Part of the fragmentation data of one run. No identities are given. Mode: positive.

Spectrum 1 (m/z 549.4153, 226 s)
(59.0620,1)  (89.0607,4)  (121.0627,1)  (133.0842,2)
(155.1001,1)  (160.9912,1)  (177.1120,3)  (195.1157,1)
(204.9842,3)  (221.1387,2)  (273.1198,2)  (317.1023,10)
(326.2212,1)  (335.1108,1)  (368.3439,3)  (377.1243,3)
(385.3655,2)  (406.2397,1)  (414.7598,1)  (454.3759,1)
(489.2531,29)  (490.2368,1)  (507.2636,1)  (515.2931,2)
(531.3212,2)  (531.3622,1)  (531.4264,1)  (532.3620,6)
(532.4039,1)  (540.9034,17)  (541.3981,2)  (549.4160,100)

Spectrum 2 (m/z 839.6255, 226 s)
(59.0604,5)  (233.1810,6)  (291.2131,8)  (413.2379,5)
(413.2639,37)  (423.3244,100)  (439.3167,95)  (449.3133,14)
(449.3362,8)  (449.3551,24)  (752.5791,4)  (777.6520,3)
(779.6055,3)

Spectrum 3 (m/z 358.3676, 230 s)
(88.1145,2)  (165.0704,1)  (177.1305,1)  (256.9656,4)
(291.2356,1)  (291.2710,1)  (305.2500,1)  (340.3258,1)
(340.3558,3)  (341.0920,23)  (341.2247,1)  (341.2583,2)
(341.3094,3)  (341.3655,2)  (358.3638,100)

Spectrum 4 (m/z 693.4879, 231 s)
(174.1275,31)  (301.1396,3)  (302.1469,5)  (303.1462,3)
(347.2463,58)  (413.2677,8)  (414.2688,12)  (415.2740,12)
(520.3651,7)  (693.4825,100)

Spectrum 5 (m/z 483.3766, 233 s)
(57.0725,1)  (59.0640,5)  (85.0999,2)  (89.0613,4)
(133.0858,10)  (151.1535,1)  (173.0429,2)  (177.1097,5)
(199.1196,1)  (199.1283,2)  (221.1337,8)  (228.2277,2)
(228.2432,2)  (270.2784,4)  (340.2195,1)  (342.3197,2)
(363.2497,3)  (371.2243,1)  (405.3082,2)  (415.2583,4)
(423.2773,3)  (442.3431,8)  (459.2911,8)  (465.2404,1)
(465.2845,3)  (465.3097,1)  (466.3507,7)  (474.8558,19)
(474.8764,23)  (483.3769,100)

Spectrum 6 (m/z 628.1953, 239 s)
(207.0306,6)  (223.0632,26)  (241.0746,3)  (266.9986,22)
(281.0506,21)  (297.0833,5)  (341.0176,21)  (355.0692,85)
(371.0992,97)  (429.0860,15)  (445.1161,33)  (453.3611,8)
(593.1447,7)  (593.1810,4)  (611.1776,4)  (628.1971,100)

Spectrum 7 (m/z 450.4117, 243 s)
(59.0624,100)  (60.0649,15)  (60.0834,8)  (95.0896,4)
(97.0984,4)  (117.0549,4)  (117.0899,4)  (183.2117,5)
(323.3312,7)  (360.2056,3)  (361.3603,66)  (381.3364,6)
(397.3709,18)  (397.3801,16)  (415.3607,6)  (415.3891,21)
(433.3849,92)

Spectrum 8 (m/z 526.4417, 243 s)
(88.1136,47)  (102.1307,3)  (181.0529,2)  (327.1901,5)
(336.3387,6)  (413.2756,5)  (425.1793,4)  (459.3895,11)
(473.3720,7)  (491.4456,6)  (509.3306,2)  (509.4246,14)
(526.4448,100)

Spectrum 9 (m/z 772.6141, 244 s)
(133.0848,1)  (177.1113,1)  (184.0746,2)  (341.3434,1)
(385.3727,1)  (503.3132,1)  (631.4941,4)  (754.5289,2)
(754.5569,1)  (755.5891,11)  (770.1505,1)  (772.6138,100)

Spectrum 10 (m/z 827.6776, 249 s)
(413.2635,13)  (435.3800,7)  (436.3850,13)  (437.3947,100)
(827.6804,29)

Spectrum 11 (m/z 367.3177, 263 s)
(88.0767,1)  (88.1126,33)  (89.1146,13)  (280.7021,1)
(322.3097,3)  (367.3172,100)

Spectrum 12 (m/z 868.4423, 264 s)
(223.9706,1)  (477.1698,26)  (479.1845,22)  (781.4123,25)
(868.4459,100)

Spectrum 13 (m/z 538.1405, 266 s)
(207.0334,36)  (223.0640,100)  (281.0506,100)  (297.0805,17)
(299.0638,19)  (397.3698,13)  (406.4363,5)  (415.0353,5)
(480.2622,16)  (503.1151,16)  (520.3770,13)  (521.1202,47)
(538.1482,57)

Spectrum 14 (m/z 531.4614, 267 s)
(59.0614,4)  (83.0857,3)  (85.1018,3)  (88.1122,3)
(97.1019,12)  (111.1094,4)  (139.1458,7)  (169.1938,3)
(225.2275,7)  (226.2209,21)  (253.1059,9)  (307.2891,4)
(381.4120,100)  (399.4295,24)  (413.2614,10)  (496.4091,32)
(496.4421,8)  (513.4395,19)  (514.4719,12)  (531.4679,23)

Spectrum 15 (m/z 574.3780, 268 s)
(137.0598,23)  (149.0229,29)  (205.0862,26)  (217.0161,8)
(279.1571,61)  (296.1761,3)  (557.3427,9)  (574.3787,100)

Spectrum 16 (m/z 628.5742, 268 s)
(121.0659,1)  (133.0829,1)  (149.0951,1)  (177.1092,1)
(209.1120,1)  (271.1580,1)  (291.2294,2)  (303.2888,1)
(309.3213,2)  (347.2937,1)  (350.3352,1)  (355.2064,1)
(359.2073,4)  (371.1003,1)  (453.3407,1)  (453.3662,1)
(481.3852,1)  (481.4054,1)  (485.3475,14)  (487.4258,2)
(587.3113,2)  (610.5707,6)  (611.4571,1)  (611.4833,13)
(626.5403,1)  (628.5724,100)

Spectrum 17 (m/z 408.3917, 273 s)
(71.0860,3)  (113.1328,3)  (149.0232,100)  (167.0325,17)
(261.1469,4)  (279.1570,14)  (391.2849,75)

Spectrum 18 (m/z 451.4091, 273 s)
(59.0626,20)  (59.0705,5)  (60.0647,5)  (60.0824,3)
(88.1098,2)  (113.0709,2)  (114.0827,4)  (114.0944,5)
(173.0899,8)  (307.3029,2)  (334.3186,5)  (350.3423,3)
(362.3586,28)  (362.3763,7)  (391.2251,5)  (391.2488,4)
(391.2809,5)  (415.3371,2)  (415.3716,2)  (451.4122,100)

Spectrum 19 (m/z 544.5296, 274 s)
(59.0647,3)  (88.0766,11)  (88.1125,84)  (109.0992,4)
(224.0264,3)  (225.0013,4)  (227.0034,5)  (266.1728,3)
(309.2753,4)  (413.2758,3)  (467.2865,3)  (495.3625,6)
(509.3349,13)  (509.4150,14)  (527.3548,6)  (527.4238,9)
(527.4470,4)  (542.5800,3)  (544.5225,100)

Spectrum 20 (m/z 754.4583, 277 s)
(120.9683,1)  (146.9759,1)  (184.0739,1)  (207.9976,10)
(439.4202,1)  (458.4295,1)  (547.4646,5)  (569.4284,1)
(569.4744,2)  (595.4693,1)  (613.4698,2)  (667.4052,1)
(667.4282,2)  (667.4510,1)  (667.4844,1)  (695.4583,2)
(719.3880,1)  (754.4651,100)

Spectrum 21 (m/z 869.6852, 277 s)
(413.2649,6)  (479.4055,100)  (782.4238,4)  (869.6954,30)

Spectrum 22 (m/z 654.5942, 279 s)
(175.1113,3)  (269.1527,9)  (281.1530,2)  (319.1312,2)
(325.2159,39)  (335.3407,2)  (337.2144,4)  (347.3067,2)
(375.1947,5)  (431.2587,11)  (487.3194,25)  (525.3011,2)
(581.2415,2)  (581.3606,3)  (637.3068,4)  (637.4191,2)
(654.5941,100)

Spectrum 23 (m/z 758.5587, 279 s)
(184.0725,10)  (479.4053,2)  (480.4060,2)  (573.4847,23)
(599.5039,5)  (617.5120,2)  (700.4888,10)  (740.5225,5)
(758.5641,100)

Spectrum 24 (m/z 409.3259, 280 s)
(71.0860,4)  (113.1322,2)  (149.0221,46)  (150.0263,20)
(167.0364,8)  (168.0361,5)  (279.1545,6)  (280.1606,6)
(391.0411,4)  (392.2891,69)  (409.3296,100)

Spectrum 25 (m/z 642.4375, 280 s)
(105.0673,7)  (135.0806,3)  (239.2393,15)  (367.2926,9)
(369.2271,13)  (385.2903,63)  (425.3495,6)  (453.3551,10)
(467.3505,10)  (467.3922,6)  (485.3399,4)  (487.3208,9)
(487.3430,21)  (505.3168,3)  (505.3492,100)  (607.4451,5)
(607.5529,10)  (625.4113,49)  (625.4349,20)

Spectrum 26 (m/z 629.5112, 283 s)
(59.0611,7)  (206.1867,13)  (348.3113,3)  (488.4421,100)
(586.4210,4)  (611.5818,8)

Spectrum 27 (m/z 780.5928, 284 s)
(115.1098,2)  (173.1519,4)  (207.9960,15)  (231.1998,2)
(233.1755,2)  (298.7407,2)  (405.3213,2)  (463.3562,2)
(547.4596,2)  (573.4885,13)  (591.4742,2)  (595.4740,13)
(597.4906,1)  (598.4653,1)  (613.4970,1)  (639.4866,2)
(693.4315,1)  (693.4545,4)  (698.4666,2)  (721.4893,2)
(722.4632,1)  (722.4764,2)  (762.5072,4)  (763.5359,2)
(772.0779,2)  (778.0015,2)  (780.5883,100)

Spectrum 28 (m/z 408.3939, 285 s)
(149.0222,100)  (167.0321,12)  (261.1504,3)  (279.1598,8)
(391.2840,61)

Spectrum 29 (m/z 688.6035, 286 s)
(125.0012,3)  (149.0235,7)  (150.0257,4)  (184.0734,100)
(279.1604,5)  (280.1655,3)  (308.2936,10)  (320.2608,19)
(381.3149,13)  (391.2784,4)  (392.2886,9)  (393.2905,7)
(547.4694,13)  (688.5993,95)

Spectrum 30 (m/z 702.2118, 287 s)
(147.0646,1)  (184.0712,2)  (207.0317,4)  (223.0636,10)
(266.9996,8)  (281.0514,14)  (297.0826,8)  (315.0944,2)
(341.0190,19)  (355.0706,46)  (371.1009,42)  (429.0887,34)
(445.1206,32)  (519.1379,2)  (667.1742,10)  (685.1975,2)
(702.2127,100)

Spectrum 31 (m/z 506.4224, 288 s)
(88.0782,5)  (88.1116,67)  (226.2135,12)  (265.0634,3)
(281.2935,12)  (281.3077,3)  (282.2791,3)  (321.1236,8)
(377.1878,24)  (433.2474,18)  (489.3105,37)  (506.4183,100)

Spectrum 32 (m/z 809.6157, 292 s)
(337.2739,4)  (338.2762,3)  (623.5057,10)  (624.5076,100)
(809.6054,21)

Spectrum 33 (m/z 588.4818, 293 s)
(97.0226,4)  (115.0366,16)  (157.0495,7)  (175.0588,57)
(310.3078,8)  (361.3757,6)  (379.3959,30)  (397.4008,100)
(425.3306,5)  (441.2757,4)  (466.4269,5)  (553.4225,7)
(571.3710,6)  (571.4370,11)  (571.4612,34)  (571.4868,6)
(588.4904,100)

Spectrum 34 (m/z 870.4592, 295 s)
(479.1850,40)  (685.4579,6)  (783.4238,14)  (783.4475,5)
(870.4584,100)

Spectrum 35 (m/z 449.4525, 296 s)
(59.0625,41)  (350.3417,1)  (431.4418,7)  (447.9319,2)
(449.4534,100)

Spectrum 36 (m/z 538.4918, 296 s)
(59.0625,14)  (88.1127,1)  (208.2084,7)  (223.0603,2)
(283.0504,1)  (462.4257,11)  (475.4120,1)  (477.2926,2)
(478.3231,7)  (480.2709,7)  (520.4294,4)  (520.4906,2)
(521.4135,1)  (521.4716,3)  (521.5182,8)  (538.4941,100)

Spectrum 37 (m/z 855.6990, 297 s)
(207.9986,4)  (413.2645,4)  (439.3748,100)  (464.4186,3)
(465.4278,38)  (670.4877,8)

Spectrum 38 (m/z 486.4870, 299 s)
(57.0735,3)  (88.1123,12)  (95.0887,2)  (123.1185,7)
(125.0927,2)  (170.0873,6)  (275.2750,3)  (359.3636,16)
(359.3935,9)  (377.3688,17)  (441.4406,4)  (451.3827,7)
(451.4150,5)  (469.3739,15)  (469.4205,46)  (486.4862,100)

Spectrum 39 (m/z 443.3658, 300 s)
(67.0552,3)  (83.0863,3)  (95.0867,10)  (97.0998,5)
(109.1027,8)  (111.1193,4)  (123.1103,4)  (123.1211,3)
(125.1312,4)  (125.1395,3)  (149.0724,10)  (151.1512,5)
(366.3347,23)  (389.4135,16)  (407.4247,51)  (424.4144,3)
(425.3730,5)  (425.4319,100)  (426.4231,12)  (443.3666,82)

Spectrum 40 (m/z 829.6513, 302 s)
(439.3757,100)  (550.4901,7)  (551.4925,6)  (552.4975,11)
(812.5272,3)  (829.6478,20)

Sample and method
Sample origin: Aedes albopictus
This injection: method: QTOF positive mode; material: eggs; time: 11 days post-oviposition; treatment: short day photoperiod (8h light:16h dark), diapause
Study: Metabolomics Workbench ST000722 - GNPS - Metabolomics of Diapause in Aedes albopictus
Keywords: Metabolomics Workbench, ST000722, MS analysis
Accession: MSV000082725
